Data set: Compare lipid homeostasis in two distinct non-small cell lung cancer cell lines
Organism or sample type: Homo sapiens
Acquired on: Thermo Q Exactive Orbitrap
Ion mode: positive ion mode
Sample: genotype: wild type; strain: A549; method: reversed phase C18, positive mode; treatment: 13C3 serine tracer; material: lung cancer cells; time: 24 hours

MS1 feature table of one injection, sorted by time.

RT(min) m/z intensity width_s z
4.52 211.1692 2.7e5 12 1
4.53 652.3174 1.6e6 12 1
4.56 214.0896 2.7e5 19 -
4.58 381.3107 5.5e5 10 1
4.59 448.2174 2.9e5 11 -
4.61 493.3609 3.0e5 5 1
4.62 453.3683 4.1e5 5 1
4.63 738.3543 1.4e6 11 1
4.64 250.1776 1.8e6 13 1
4.66 521.1635 4.6e5 8 1
4.66 516.2082 1.9e6 9 1
4.66 543.1456 3.0e5 9 1
4.66 793.5696 2.0e5 81 -
4.71 393.2856 2.2e6 5 1
4.71 466.1752 4.0e5 5 1
4.71 449.1485 2.1e6 5 1
4.71 398.2409 7.1e5 6 1
4.71 348.3257 5.2e5 6 1
4.71 393.0858 4.6e5 5 1
4.72 471.1305 5.0e5 5 1
4.74 824.3913 1.4e6 8 1
4.77 387.1797 3.6e5 5 1
4.77 530.2239 2.1e5 10 -
4.81 910.4284 2.3e6 8 1
4.85 246.1521 9.7e5 5 1
4.85 310.2350 2.4e5 7 1
4.88 263.0813 1.2e6 5 1
4.88 281.1721 6.2e5 5 1
4.90 996.4656 2.2e5 7 1
4.90 316.1880 2.9e5 24 1
4.90 276.1956 2.4e5 20 -
4.97 427.2087 2.3e5 17 -
4.98 252.9970 1.3e6 27 -
4.98 331.0017 1.3e6 25 1
4.98 254.9940 2.2e5 22 -
4.99 348.9897 1.7e6 25 1
4.99 352.9836 5.0e5 22 -
4.99 251.0000 2.0e6 27 -
4.99 310.2351 2.2e5 6 -
5.06 295.1880 2.1e5 16 -
